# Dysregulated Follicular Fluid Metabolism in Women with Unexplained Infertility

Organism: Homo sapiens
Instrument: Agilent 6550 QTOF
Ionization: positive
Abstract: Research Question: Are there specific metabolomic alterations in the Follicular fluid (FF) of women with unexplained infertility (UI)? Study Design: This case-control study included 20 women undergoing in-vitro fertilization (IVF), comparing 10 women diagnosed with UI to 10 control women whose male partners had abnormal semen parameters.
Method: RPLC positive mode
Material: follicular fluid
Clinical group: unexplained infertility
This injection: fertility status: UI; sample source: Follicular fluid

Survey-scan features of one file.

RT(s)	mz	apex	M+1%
1295	223.1313	3.0e2	-
1295	144.9997	2.8e2	-
1298	201.0718	5.9e2	-
1298	133.9276	5.8e2	-
1298	206.9853	4.4e2	-
1298	237.0650	3.7e2	-
1299	133.9740	4.8e2	-
1300	110.0698	1.4e3	-
1300	160.0529	6.0e2	-
1300	109.0279	5.7e2	-
1301	145.0644	6.2e2	-
1301	181.0839	6.0e2	-
1301	147.0229	3.6e2	-
1301	313.2720	3.5e2	-
1302	120.0488	6.7e2	-
1302	189.0673	3.4e2	-
1303	125.1054	6.6e2	-
1303	293.2419	4.3e2	-
1304	123.0431	7.1e2	-
1304	134.0608	5.7e2	-
1304	265.0593	3.9e2	-
1304	362.6979	2.7e2	-
1306	102.0544	4.9e2	-
1306	238.0586	4.1e2	-
1306	334.1052	3.9e2	-
1306	145.1015	3.5e2	-
1306	129.9696	2.8e2	-
1306	118.0659	2.7e2	-
1307	162.0636	5.7e2	-
1307	144.0641	5.4e2	-
1307	436.3390	4.3e2	-
1307	231.0833	4.2e2	-
1307	124.0773	3.9e2	-
1307	268.0040	3.4e2	-
1310	144.0421	6.6e2	-
1310	140.0681	5.6e2	-
1310	192.8439	5.6e2	-
1310	129.1010	4.2e2	-
1310	151.0502	3.9e2	-
1310	169.1210	3.9e2	-
1310	251.1990	3.7e2	-
1310	189.0907	3.6e2	-
1310	235.0720	3.3e2	-
1311	125.0591	9.5e2	-
1311	162.0535	5.7e2	-
1311	166.0858	4.6e2	-
1311	198.0930	4.5e2	-
1311	215.0873	4.4e2	-
1311	189.9709	4.3e2	-
1311	240.0527	3.8e2	-
1311	243.9232	3.5e2	-
1311	177.1263	3.3e2	-
1312	161.0591	9.6e2	-
1312	145.0671	7.6e2	-
1312	155.0692	6.0e2	-
1312	202.0458	3.8e2	-
1312	484.6315	3.5e2	-
1313	147.0442	1.4e3	-
1313	148.0399	7.4e2	-
1313	120.0877	6.5e2	-
1313	137.0415	6.0e2	-
1313	140.0350	5.2e2	-
1313	127.5560	3.5e2	-
1313	376.2574	2.9e2	-
1314	199.0935	6.7e2	-
1314	418.6600	4.1e2	-
1314	312.7720	3.7e2	-
1315	146.9943	4.0e2	-
1316	162.0587	7.1e2	-
1316	108.0540	6.9e2	-
1316	180.0672	5.6e2	-
1316	165.0525	3.9e2	-
1318	193.0487	5.6e2	-
1318	255.1055	5.5e2	-
1318	182.0643	4.1e2	-
1318	218.0210	4.0e2	-
1318	245.0989	3.8e2	-
1319	146.0667	7.9e2	-
1319	237.0617	5.4e2	-
1319	207.0785	4.9e2	-
1319	221.1138	3.9e2	-
1322	125.0966	1.0e3	-
1322	130.0852	4.9e2	-
1322	370.7131	3.5e2	-
1322	134.8863	3.4e2	-
1322	189.0906	2.9e2	-
1323	137.0677	1.2e3	-
1323	161.0946	4.7e2	-
1323	211.0911	4.4e2	-
1323	164.0517	3.4e2	-
1323	148.0950	2.5e2	-
1324	149.0601	1.2e3	-
1324	108.0446	8.5e2	-
1324	155.1066	5.9e2	-
1324	244.1035	4.5e2	-
1325	130.1576	4.4e2	-
1325	161.0691	4.3e2	-
1325	536.5727	4.3e2	-
1325	142.9827	4.1e2	-
1325	478.6146	3.6e2	-
1325	385.3431	2.6e2	-
1326	165.0648	5.7e2	-
1327	161.0382	5.9e2	-
1327	227.0753	5.0e2	-
1327	259.0580	3.9e2	-
1327	360.7014	3.5e2	-
1327	223.0921	3.3e2	-
1327	154.1310	3.2e2	-
1328	181.0616	7.5e2	-
1328	207.1362	3.4e2	-
1330	190.8469	6.7e2	-
1330	205.0455	4.4e2	-
1330	254.8221	4.2e2	-
1330	255.2303	3.8e2	-
1330	102.0548	3.5e2	-
1330	172.9883	3.0e2	-
1331	251.0904	4.7e2	-
1332	149.0644	9.0e2	-
1332	120.0891	7.1e2	-
1332	235.0947	5.4e2	-
1332	205.0844	4.5e2	-
1332	173.0586	3.9e2	-
1333	167.0691	7.0e2	-
1333	151.0384	6.1e2	-
1333	163.1110	3.8e2	-
1333	300.9137	2.9e2	-
1336	108.0443	9.1e2	-
1336	129.0537	4.5e2	-
1336	211.0586	3.8e2	-
1336	253.1052	3.1e2	-
1337	153.0567	5.2e2	-
1337	157.0684	4.6e2	-
1337	112.9766	3.9e2	-
1337	267.0762	3.5e2	-
1337	399.3105	3.5e2	-
1337	362.6974	3.4e2	-
1338	127.0367	1.3e3	-
1338	136.0449	5.7e2	-
1338	126.0563	5.1e2	-
1338	193.0840	4.2e2	-
1338	150.0601	4.1e2	-
1338	231.0822	4.0e2	-
1339	120.0477	1.0e3	-
1341	134.0597	5.1e2	-
1341	134.8856	4.5e2	-
1342	146.0629	7.5e2	-
1342	180.0682	5.5e2	-
1342	133.9732	4.6e2	-
1342	244.1044	3.2e2	-
1342	105.0433	2.8e2	-
1343	114.0609	5.5e2	-
1343	146.0914	5.4e2	-
1343	181.1212	5.3e2	-
1343	248.8051	5.0e2	-
1343	201.1007	4.1e2	-
1343	476.6182	3.4e2	-
1343	202.9979	3.3e2	-
1344	198.0913	3.9e2	-
1344	171.1115	3.8e2	-
1344	189.0676	3.5e2	-
1344	478.6159	3.3e2	-
1347	102.0546	5.2e2	-
1347	174.0545	4.3e2	-
1347	139.9868	4.1e2	-
1347	200.0012	3.5e2	-
1347	205.0846	3.2e2	-
1348	145.0375	6.0e2	-
1348	191.1043	4.5e2	-
1348	182.0655	3.7e2	-
1348	213.0685	3.1e2	-
1349	162.0524	6.2e2	-
1349	215.0865	5.5e2	-
1349	162.0646	5.3e2	-
1349	165.0520	5.1e2	-
1349	259.0578	3.7e2	-
1350	187.0620	6.9e2	-
1350	117.0496	3.5e2	-
1350	313.2714	2.8e2	-
1351	197.0784	5.7e2	-
1351	193.0480	4.8e2	-
1351	163.1113	4.6e2	-
1351	263.2355	3.9e2	-
1351	129.0678	3.1e2	-
1353	117.9928	5.8e2	-
1353	155.0372	3.8e2	-
1353	334.1046	2.8e2	-
1354	181.0837	4.9e2	-
1354	130.9956	4.2e2	-
1354	147.0226	4.0e2	-
1355	108.0522	5.4e2	-
1355	164.0502	4.7e2	-
1355	189.9707	3.9e2	-
1355	236.1285	3.4e2	-
1355	360.7020	3.2e2	-
1356	143.1060	5.5e2	-
1356	180.0648	3.9e2	-
1356	478.6141	3.8e2	-
1356	484.6313	3.1e2	-
1359	112.0832	7.6e2	-
1359	171.1128	4.0e2	-
1359	181.1209	3.5e2	-
1360	162.0565	5.5e2	-
1360	147.1152	4.7e2	-
1360	218.0213	4.4e2	-
1361	255.2301	3.1e2	-
1361	542.5884	2.7e2	-
1362	153.0544	6.9e2	-
1362	136.0439	4.8e2	-
1362	279.1567	4.6e2	-
1362	392.2850	3.5e2	-
1362	184.0273	3.3e2	-
1362	126.0634	3.2e2	-
1362	236.0707	2.8e2	-
1363	167.0684	5.8e2	-
1363	252.7982	5.5e2	-
1363	148.0466	4.3e2	-
1363	418.6598	4.1e2	-
1363	510.8354	3.2e2	-
1365	197.0782	4.5e2	-
1365	199.9997	4.2e2	-
1365	182.0644	3.8e2	-
1366	206.9864	4.4e2	-
1366	127.5560	4.1e2	-
1366	192.0170	4.0e2	-
1366	172.9885	4.0e2	-
1366	313.2708	2.9e2	-
1367	120.0521	6.3e2	-
1367	202.1785	4.2e2	-
1367	268.0040	3.0e2	-
1371	130.0849	4.8e2	-
1372	178.0724	4.5e2	-
1372	188.0689	3.8e2	-
1373	197.1173	3.0e2	-
1373	174.0588	2.7e2	-
1374	145.0726	7.3e2	-
